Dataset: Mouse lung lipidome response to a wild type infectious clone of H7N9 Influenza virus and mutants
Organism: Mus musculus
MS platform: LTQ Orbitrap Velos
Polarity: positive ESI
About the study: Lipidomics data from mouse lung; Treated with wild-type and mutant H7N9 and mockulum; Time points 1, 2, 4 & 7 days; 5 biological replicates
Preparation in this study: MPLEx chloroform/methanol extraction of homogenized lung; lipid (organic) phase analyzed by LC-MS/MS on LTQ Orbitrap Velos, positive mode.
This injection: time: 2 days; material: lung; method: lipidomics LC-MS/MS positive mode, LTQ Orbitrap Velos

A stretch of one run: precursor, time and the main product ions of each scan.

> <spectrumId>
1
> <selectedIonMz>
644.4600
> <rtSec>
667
541.169=0.122 600.242=1.000 601.245=0.151

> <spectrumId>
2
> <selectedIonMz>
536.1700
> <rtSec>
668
149.045=0.597 167.056=0.142 221.085=0.130 223.064=0.087 225.044=0.055 239.096=0.054 281.051=0.780 299.062=1.000 326.966=0.081 341.018=0.095
344.976=0.263 359.030=0.150 377.178=0.076 378.181=0.119 379.183=0.068 415.037=0.356 434.245=0.068 435.249=0.046

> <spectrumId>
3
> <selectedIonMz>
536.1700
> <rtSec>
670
281.010=0.224 489.303=0.045 490.300=0.191 491.346=0.127 503.087=0.374 519.096=1.000

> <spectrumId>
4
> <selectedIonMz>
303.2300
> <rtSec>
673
123.128=0.046 149.112=0.042 169.077=0.045 183.102=0.048 187.139=0.051 201.067=0.053 207.113=0.040 233.148=0.080 243.111=0.098 247.212=0.066
257.086=0.231 267.167=0.380 285.166=1.000 286.153=0.069

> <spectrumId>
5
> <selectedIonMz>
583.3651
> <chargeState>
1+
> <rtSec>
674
195.117=0.043 214.123=0.053 278.165=0.046 433.147=0.045 436.000=0.092 481.274=0.413 482.180=1.000 511.892=0.057 520.334=0.075 525.290=0.304
526.379=0.100 527.258=0.276 528.288=0.053 538.370=0.092 547.212=0.100 565.413=0.427 566.394=0.051 575.385=0.050

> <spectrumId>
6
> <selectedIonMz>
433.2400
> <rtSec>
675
98.984=1.000 149.023=0.040 208.953=0.176 210.950=0.242 244.999=0.052 320.112=0.053 320.919=0.043 321.116=0.065 376.175=0.076 377.093=0.040
377.179=0.201

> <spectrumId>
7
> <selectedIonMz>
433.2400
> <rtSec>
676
210.903=0.042 275.053=0.063 289.181=0.041 320.972=0.375 322.864=0.212 375.189=0.051 376.245=0.281 377.168=1.000 388.340=0.057 397.332=0.050
415.292=0.144 416.257=0.075

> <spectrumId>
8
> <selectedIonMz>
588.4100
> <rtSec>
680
467.398=0.295 487.303=0.373 488.390=0.884 507.282=0.205 516.596=0.356 522.296=0.485 525.391=0.512 527.199=0.234 528.201=0.288 529.311=0.330
530.452=0.215 531.286=0.402 532.135=0.250 543.336=1.000 546.396=0.180 547.308=0.200 570.284=0.644 571.234=0.694

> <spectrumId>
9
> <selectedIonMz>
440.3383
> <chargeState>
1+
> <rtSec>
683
135.037=0.045 144.945=0.112 149.105=0.043 219.232=0.227 237.130=0.107 243.250=0.104 261.328=0.051 279.246=0.082 363.286=0.116 377.297=0.069
381.214=0.137 395.301=0.120 422.287=0.151 423.291=1.000

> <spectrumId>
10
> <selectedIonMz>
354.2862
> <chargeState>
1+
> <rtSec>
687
103.025=1.000 175.015=0.616 336.362=0.076 337.194=0.317

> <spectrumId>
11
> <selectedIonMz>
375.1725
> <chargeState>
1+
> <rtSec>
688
263.047=0.516 319.110=1.000 375.173=0.529

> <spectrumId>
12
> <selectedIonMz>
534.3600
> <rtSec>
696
375.172=0.108 376.176=0.465 377.179=0.550 431.231=0.042 432.238=0.365 433.241=1.000 488.300=0.093 489.304=0.725 534.362=0.248

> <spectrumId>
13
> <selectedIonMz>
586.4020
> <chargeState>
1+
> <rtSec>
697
200.985=0.084 307.213=0.056 362.334=0.055 395.265=0.043 431.306=0.147 435.393=0.096 438.078=0.063 487.266=1.000 488.361=0.043 505.411=0.094
523.312=0.181 526.312=0.091 528.396=0.046 541.290=0.092 545.284=0.122 568.383=0.253 569.427=0.967

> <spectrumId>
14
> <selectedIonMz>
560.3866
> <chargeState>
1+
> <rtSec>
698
321.838=0.157 419.045=0.226 456.116=0.155 463.432=0.163 469.313=0.234 472.500=0.173 479.327=0.228 487.404=1.000 497.447=0.535 504.524=0.151
509.538=0.515 513.949=0.877 515.196=0.877 525.261=0.183 529.584=0.169 542.323=0.606 543.358=0.709 543.965=0.213

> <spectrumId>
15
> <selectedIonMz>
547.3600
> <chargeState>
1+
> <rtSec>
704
106.050=0.531 106.104=0.329 140.011=0.290 165.051=0.305 203.143=0.780 218.166=0.478 305.672=0.300 375.163=0.352 383.780=0.306 405.316=1.000
431.215=0.323 502.279=0.376 544.574=0.246

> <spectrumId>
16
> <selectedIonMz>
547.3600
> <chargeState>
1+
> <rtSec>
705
361.280=0.063 362.247=0.232 442.245=0.074 455.272=0.049 487.243=0.300 488.322=0.065 489.303=0.082 491.123=0.044 502.174=1.000 502.933=0.071
529.242=0.533 530.278=0.173 538.427=0.056

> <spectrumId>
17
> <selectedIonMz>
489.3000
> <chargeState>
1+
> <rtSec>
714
319.111=0.052 320.114=0.157 321.116=0.154 375.172=0.121 376.176=0.694 377.179=1.000 433.241=0.150

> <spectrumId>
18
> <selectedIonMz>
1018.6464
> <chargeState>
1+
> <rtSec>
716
532.202=1.000 617.983=0.274 644.463=0.277 697.512=0.349 714.410=0.630 734.737=0.285 750.445=0.509 870.464=0.332 873.064=0.382 898.614=0.343
925.838=0.417 931.513=0.605 942.406=0.570 954.867=0.342 958.847=0.326 962.706=0.317 974.448=0.315 1000.512=0.956

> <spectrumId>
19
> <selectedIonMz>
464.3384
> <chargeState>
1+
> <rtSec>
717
131.075=0.083 133.122=0.085 135.064=0.068 217.136=0.106 243.223=0.272 285.242=0.067 297.239=0.110 298.220=0.184 334.283=0.071 387.213=0.063
401.282=0.150 405.358=0.078 407.037=0.064 408.222=0.774 409.234=0.075 419.160=0.401 446.156=0.301 447.193=1.000

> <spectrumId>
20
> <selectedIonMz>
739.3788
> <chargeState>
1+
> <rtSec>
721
379.357=0.191 439.292=0.319 531.296=0.379 545.458=0.370 554.416=0.360 609.419=0.202 641.596=0.189 649.733=0.197 650.434=0.220 679.849=0.518
681.325=0.488 694.588=0.606 695.295=0.180 696.328=0.211 707.459=0.193 712.069=0.182 721.394=1.000 722.341=0.222

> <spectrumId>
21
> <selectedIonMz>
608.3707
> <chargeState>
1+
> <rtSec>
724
397.249=0.046 503.221=0.091 507.330=0.067 510.439=0.104 532.359=0.073 534.732=0.062 541.092=0.130 541.710=0.052 545.341=0.064 546.844=1.000
547.579=0.209 550.321=0.150 553.267=0.047 563.371=0.085 590.385=0.225 591.376=0.172

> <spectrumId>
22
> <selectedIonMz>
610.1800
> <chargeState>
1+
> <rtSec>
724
149.045=0.525 167.055=0.097 221.084=0.622 225.044=0.076 239.095=0.289 266.999=0.193 281.052=0.364 285.010=1.000 299.062=0.513 344.977=0.172
355.070=0.978 400.986=0.311 415.037=0.078 418.995=0.165

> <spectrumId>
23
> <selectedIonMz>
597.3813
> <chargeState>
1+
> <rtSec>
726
311.274=0.134 412.508=0.162 449.196=0.590 454.305=0.127 487.367=0.185 494.371=0.141 497.851=0.133 499.284=0.135 505.127=0.210 534.638=0.250
537.338=0.278 541.103=0.585 552.318=0.350 553.084=0.162 561.459=0.194 578.814=0.319 579.466=1.000 580.449=0.498

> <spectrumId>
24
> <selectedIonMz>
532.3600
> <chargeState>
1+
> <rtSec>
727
319.109=0.041 375.173=1.000 431.235=0.754 487.298=0.267 532.355=0.047

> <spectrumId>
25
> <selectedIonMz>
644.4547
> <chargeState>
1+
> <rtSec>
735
158.054=0.096 239.040=0.093 459.253=0.141 482.378=0.101 487.389=0.246 581.437=0.181 584.018=0.256 585.271=0.439 586.345=0.275 591.434=0.100
599.497=0.543 600.408=0.250 601.218=0.217 608.191=0.178 609.356=0.151 611.472=0.100 626.542=0.479 627.484=1.000

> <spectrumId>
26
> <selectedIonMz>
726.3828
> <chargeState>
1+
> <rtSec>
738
395.150=0.401 531.375=0.374 532.515=0.441 541.697=0.514 609.502=0.495 627.502=0.375 628.375=1.000 652.047=0.432 663.448=0.600 666.669=0.615
667.391=0.450 681.567=0.536 685.453=0.438 690.459=0.484 694.554=0.542 707.681=0.365 708.680=0.627 709.425=0.448

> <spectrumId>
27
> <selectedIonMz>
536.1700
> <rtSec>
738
149.045=0.424 167.056=0.105 221.084=0.109 223.063=0.082 239.095=0.059 281.051=0.706 299.062=1.000 341.017=0.095 344.976=0.125 359.029=0.167
377.177=0.047 379.181=0.047 415.037=0.521 434.244=0.076 435.247=0.097 491.308=0.050

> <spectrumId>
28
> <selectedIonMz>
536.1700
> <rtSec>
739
281.013=0.236 434.242=0.045 489.361=0.055 490.325=0.241 491.307=0.132 503.105=0.374 519.102=1.000

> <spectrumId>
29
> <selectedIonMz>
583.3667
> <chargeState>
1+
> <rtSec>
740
307.054=0.075 361.302=0.068 375.323=0.147 398.314=0.074 401.676=0.094 474.381=0.075 480.582=0.082 482.334=0.087 487.217=0.068 511.870=0.085
520.559=0.157 522.098=0.099 523.313=0.119 524.225=0.089 525.266=1.000 543.320=0.084 565.375=0.799 566.370=0.128

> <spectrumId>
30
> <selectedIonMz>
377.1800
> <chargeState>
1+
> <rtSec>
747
263.047=0.076 264.050=0.283 265.053=0.329 320.113=0.378 321.116=1.000 377.179=0.719

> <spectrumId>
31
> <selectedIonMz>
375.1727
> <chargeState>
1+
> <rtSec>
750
263.047=0.504 319.110=1.000 375.173=0.506

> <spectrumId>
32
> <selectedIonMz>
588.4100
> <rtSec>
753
485.196=0.203 487.346=0.345 488.370=1.000 489.258=0.583 490.367=0.209 525.526=0.271 526.911=0.540 528.345=0.168 530.614=0.214 531.477=0.558
532.288=0.283 533.274=0.203 543.351=0.753 544.311=0.179 545.346=0.425 547.305=0.388 570.375=0.366 571.469=0.913

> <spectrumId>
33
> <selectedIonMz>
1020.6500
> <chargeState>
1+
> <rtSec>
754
531.393=0.414 533.311=0.548 534.387=0.493 673.506=0.571 693.307=0.533 728.103=0.417 751.203=0.823 839.549=0.908 848.305=0.581 904.402=0.670
912.188=0.685 929.599=1.000 934.156=0.879 949.410=0.764 959.857=0.491 960.823=0.823 964.501=0.542 1002.467=0.788

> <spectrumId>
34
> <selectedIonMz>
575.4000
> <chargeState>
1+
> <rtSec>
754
112.975=0.044 123.934=0.048 124.958=0.046 135.887=0.048 137.131=0.056 181.187=0.048 261.072=0.058 262.234=0.044 368.769=0.061 375.168=0.247
376.177=0.299 401.973=0.046 431.240=0.100 432.241=0.130 471.131=1.000 566.332=0.049

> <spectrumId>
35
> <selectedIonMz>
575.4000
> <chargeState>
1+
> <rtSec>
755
390.270=0.043 431.078=0.053 471.200=1.000 472.096=0.076 487.407=0.112 488.306=0.498 490.338=0.043 501.310=0.049 517.194=0.043 529.586=0.040
530.481=0.195 531.416=0.053 533.401=0.155 539.283=0.148 557.358=0.167

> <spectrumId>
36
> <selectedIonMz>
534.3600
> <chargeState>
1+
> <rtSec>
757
319.101=0.045 320.115=0.045 375.174=0.153 376.176=0.762 377.179=0.942 432.239=0.435 433.241=1.000 489.304=0.372 534.364=0.107

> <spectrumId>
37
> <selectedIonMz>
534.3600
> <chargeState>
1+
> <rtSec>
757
432.232=0.120 433.238=0.196 488.329=0.385 489.282=1.000 489.951=0.045

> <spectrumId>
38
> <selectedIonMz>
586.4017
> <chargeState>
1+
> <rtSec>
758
431.221=0.131 487.330=1.000 488.693=0.046 523.409=0.058 526.318=0.139 530.360=0.061 545.229=0.159 568.542=0.114 569.433=0.150

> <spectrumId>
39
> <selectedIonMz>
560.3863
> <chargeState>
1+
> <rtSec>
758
321.376=0.056 384.349=0.050 403.289=0.098 431.328=0.123 487.311=0.706 515.431=1.000 542.270=0.130 543.318=0.152

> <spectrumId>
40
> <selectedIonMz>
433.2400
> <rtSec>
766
98.984=1.000 208.953=0.065 210.950=0.090 244.998=0.072 320.113=0.064 321.116=0.096 377.179=0.124

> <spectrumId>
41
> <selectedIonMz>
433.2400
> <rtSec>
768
141.063=0.042 275.144=0.047 289.210=0.054 318.916=0.042 320.885=0.376 322.845=0.254 333.730=0.083 376.182=0.274 377.120=1.000 388.347=0.040
415.182=0.113 416.263=0.040

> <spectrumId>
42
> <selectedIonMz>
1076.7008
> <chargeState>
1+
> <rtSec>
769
541.281=0.260 700.995=0.244 762.337=0.303 775.565=0.309 814.297=0.358 915.968=0.259 948.521=0.221 969.324=0.429 974.230=0.217 1017.422=0.311
1029.082=0.462 1030.580=0.257 1031.542=0.855 1040.272=0.588 1041.447=0.543 1047.383=0.288 1058.392=0.781 1059.740=1.000

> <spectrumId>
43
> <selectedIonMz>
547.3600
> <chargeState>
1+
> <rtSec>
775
362.341=0.113 405.334=0.049 487.233=0.189 488.380=0.080 489.320=0.074 502.258=1.000 529.236=0.470 530.351=0.979 538.473=0.504

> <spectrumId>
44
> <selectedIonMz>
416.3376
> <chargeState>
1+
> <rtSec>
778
85.045=0.059 144.062=0.049 144.994=0.449 219.183=0.124 237.198=0.273 241.139=0.043 255.179=0.178 269.277=0.066 283.208=0.051 339.255=0.680
353.244=0.068 357.255=1.000 371.320=0.090

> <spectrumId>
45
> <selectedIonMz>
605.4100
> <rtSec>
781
265.296=0.086 546.537=0.194 547.361=1.000 587.362=0.060 588.330=0.049

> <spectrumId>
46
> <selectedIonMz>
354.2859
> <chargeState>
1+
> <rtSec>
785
103.045=1.000 175.008=0.789 336.236=0.090 337.260=0.428

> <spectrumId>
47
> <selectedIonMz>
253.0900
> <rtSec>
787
95.130=0.043 121.144=0.045 141.091=0.043 165.103=0.089 169.075=0.106 175.035=0.115 176.912=0.053 193.029=0.116 195.133=0.380 197.238=0.178
207.254=0.186 209.109=0.050 211.023=0.579 217.216=0.162 223.201=0.049 225.147=0.041 235.196=1.000 236.096=0.119

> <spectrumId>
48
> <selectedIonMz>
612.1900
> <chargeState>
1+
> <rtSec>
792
149.045=0.268 221.085=0.384 223.051=0.365 223.081=0.144 271.206=0.156 279.115=0.592 281.051=0.118 285.010=0.329 286.010=0.138 287.006=0.302
299.062=0.179 301.060=0.158 355.070=0.700 356.071=0.395 357.068=1.000 402.982=0.145 539.099=0.255 595.162=0.169

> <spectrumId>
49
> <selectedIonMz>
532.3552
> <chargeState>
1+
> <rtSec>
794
319.109=0.045 375.173=1.000 431.235=0.738 487.298=0.271 532.356=0.050

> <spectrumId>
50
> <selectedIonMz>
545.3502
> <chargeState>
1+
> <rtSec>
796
184.098=0.185 185.073=0.199 211.050=0.138 249.130=0.139 348.267=0.211 353.175=0.161 387.378=0.253 427.206=0.181 458.139=0.347 463.238=0.157
471.021=0.146 482.364=0.510 485.226=0.681 499.450=0.385 500.407=1.000 501.692=0.178 527.400=0.970 528.429=0.302

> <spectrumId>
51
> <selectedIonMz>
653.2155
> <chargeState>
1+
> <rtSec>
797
137.141=0.094 184.039=0.183 369.206=0.129 397.349=0.098 415.204=0.147 468.354=0.173 512.522=0.104 571.145=0.096 577.365=0.217 581.546=0.197
582.160=0.128 592.526=0.144 593.456=0.331 595.436=0.200 617.224=0.123 635.096=1.000 636.275=0.242 644.260=0.099

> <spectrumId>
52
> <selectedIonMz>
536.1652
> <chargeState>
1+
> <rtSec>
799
147.066=0.053 149.045=0.723 167.055=0.161 221.084=0.130 223.064=0.072 225.043=0.085 239.095=0.062 281.051=0.783 299.062=1.000 326.965=0.099
341.018=0.083 344.977=0.345 359.029=0.121 415.037=0.146

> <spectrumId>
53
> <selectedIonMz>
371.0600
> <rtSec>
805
111.142=0.060 128.947=0.269 147.086=0.197 195.000=0.161 241.176=0.220 259.178=0.867 295.124=0.069 311.065=0.138 326.242=0.103 328.988=1.000
330.133=0.061 353.275=0.295 354.353=0.063 355.082=0.465

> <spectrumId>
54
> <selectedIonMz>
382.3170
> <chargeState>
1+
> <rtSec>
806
103.059=1.000 175.109=0.530 319.239=0.071 325.406=0.044 336.285=0.070 337.269=0.440 347.359=0.090 361.873=0.040 364.268=0.538 365.281=0.201

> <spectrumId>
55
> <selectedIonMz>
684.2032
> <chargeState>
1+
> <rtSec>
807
133.086=0.070 149.045=0.259 167.056=0.059 221.084=0.366 223.063=0.052 225.043=0.300 239.095=0.155 266.998=0.055 281.051=0.132 285.010=0.186
299.062=0.119 341.018=0.629 355.070=0.560 359.029=1.000 400.984=0.113 418.993=0.047 429.089=0.306

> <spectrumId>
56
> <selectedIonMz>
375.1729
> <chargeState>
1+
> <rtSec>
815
263.047=1.000 319.110=0.845 375.173=0.191

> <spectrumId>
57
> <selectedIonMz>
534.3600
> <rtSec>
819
195.002=0.041 375.172=0.090 376.176=0.349 377.179=0.521 432.238=0.396 433.241=1.000 488.302=0.114 489.304=0.797 534.362=0.376

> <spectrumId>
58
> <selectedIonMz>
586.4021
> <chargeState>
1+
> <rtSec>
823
327.289=0.073 353.243=0.076 415.329=0.075 431.289=0.079 440.315=0.071 487.420=1.000 488.348=0.079 505.401=0.148 512.359=0.076 523.484=0.217
526.322=0.141 541.358=0.369 545.304=0.077 550.451=0.114 551.382=0.096 563.247=0.090 568.492=0.386 569.485=0.825

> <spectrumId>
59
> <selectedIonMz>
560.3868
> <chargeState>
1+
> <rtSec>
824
277.125=0.186 299.330=0.165 321.223=0.184 379.365=0.207 388.398=0.217 403.390=0.231 406.349=0.187 424.294=0.585 435.352=0.257 450.515=0.287
462.460=0.193 487.311=0.552 497.380=0.551 500.299=0.326 515.357=1.000 542.582=0.511 543.455=0.698 551.852=0.226

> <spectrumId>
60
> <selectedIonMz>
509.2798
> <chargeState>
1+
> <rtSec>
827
446.273=0.041 453.211=1.000 454.304=0.343 464.303=0.076 491.385=0.080

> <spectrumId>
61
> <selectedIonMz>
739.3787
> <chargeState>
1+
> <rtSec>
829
274.130=0.147 341.347=0.209 396.295=0.261 531.622=0.205 545.384=0.217 554.605=0.671 564.962=0.175 581.401=0.216 641.432=0.175 652.411=0.184
658.463=0.175 671.374=0.148 680.420=0.223 681.477=0.170 703.254=0.270 716.632=0.142 721.647=1.000 723.169=0.172

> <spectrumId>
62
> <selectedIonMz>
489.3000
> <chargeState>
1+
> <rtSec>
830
319.110=0.042 320.113=0.141 321.116=0.162 375.172=0.092 376.176=0.654 377.179=1.000 432.240=0.049 433.242=0.163

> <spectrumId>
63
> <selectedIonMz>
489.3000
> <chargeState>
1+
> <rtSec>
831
376.180=0.068 377.158=0.114 432.296=0.310 433.215=1.000 433.998=0.048

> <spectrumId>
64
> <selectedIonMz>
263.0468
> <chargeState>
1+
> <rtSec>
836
145.028=0.123 146.980=0.069 173.209=0.051 175.151=0.107 183.107=0.244 185.064=0.143 203.863=0.111 205.163=0.176 217.116=0.187 245.205=1.000

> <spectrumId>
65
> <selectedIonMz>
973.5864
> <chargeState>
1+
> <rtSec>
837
319.081=0.089 375.147=0.544 431.221=0.452 487.333=1.000

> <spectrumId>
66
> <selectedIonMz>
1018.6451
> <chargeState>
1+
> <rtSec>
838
420.422=0.071 423.034=0.047 531.237=1.000 532.336=0.851 688.608=0.087 708.459=0.074 794.730=0.054 840.993=0.051 900.129=0.079 917.115=0.078
946.003=0.106 958.132=0.060 960.922=0.074 977.301=0.066 982.287=0.076 1000.697=0.073 1001.468=0.100 1002.084=0.069

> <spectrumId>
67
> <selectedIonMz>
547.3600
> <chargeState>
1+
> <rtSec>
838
185.043=0.043 405.344=0.073 487.285=0.445 488.423=0.236 501.138=0.059 502.246=1.000 528.514=0.041 529.388=0.327 530.408=0.528

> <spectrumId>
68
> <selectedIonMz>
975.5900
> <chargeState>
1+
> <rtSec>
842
263.071=0.062 319.145=0.083 320.143=0.061 375.193=0.378 376.153=0.507 377.112=0.185 431.174=0.295 432.222=0.435 433.169=0.181 487.384=0.597
488.322=1.000 489.301=0.502 919.536=0.086

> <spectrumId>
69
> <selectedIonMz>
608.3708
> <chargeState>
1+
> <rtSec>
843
267.273=0.486 346.288=0.160 469.390=0.174 505.380=0.189 510.564=0.191 536.193=0.129 541.959=0.645 545.450=0.234 548.363=0.328 549.214=0.451
550.294=0.144 552.237=0.307 553.331=0.177 563.444=0.267 567.319=0.152 590.369=1.000 591.420=0.838 599.347=0.255

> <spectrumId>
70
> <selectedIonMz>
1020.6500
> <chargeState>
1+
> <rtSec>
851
441.366=0.312 448.162=0.338 472.389=0.491 689.843=0.233 754.030=0.341 773.241=0.225 874.542=0.517 882.905=0.235 932.779=0.413 937.978=0.308
939.942=0.305 959.963=0.940 960.987=0.290 973.042=0.599 976.636=0.301 984.736=0.595 1002.624=1.000 1006.367=0.260

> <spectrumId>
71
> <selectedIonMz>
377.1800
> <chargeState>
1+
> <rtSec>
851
119.086=0.042 135.081=0.163 240.268=0.079 263.047=0.088 264.050=0.410 265.053=0.531 320.113=0.356 321.116=1.000 377.179=0.402

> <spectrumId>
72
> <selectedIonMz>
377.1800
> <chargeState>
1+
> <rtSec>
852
319.149=0.115 320.069=0.403 321.109=1.000 322.075=0.045 359.230=0.168

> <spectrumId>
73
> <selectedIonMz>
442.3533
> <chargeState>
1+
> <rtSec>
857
123.088=0.094 125.131=0.098 137.124=0.098 144.980=0.425 151.188=0.076 165.152=0.092 221.209=0.400 239.194=1.000 245.184=0.349 263.267=0.247
271.175=0.192 281.315=0.118 365.273=0.168 379.372=0.157 383.297=0.925 397.305=0.845 424.348=0.192 425.322=0.173

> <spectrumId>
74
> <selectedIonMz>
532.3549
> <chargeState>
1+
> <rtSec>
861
319.110=0.047 375.173=1.000 431.235=0.839 487.298=0.265 532.356=0.052
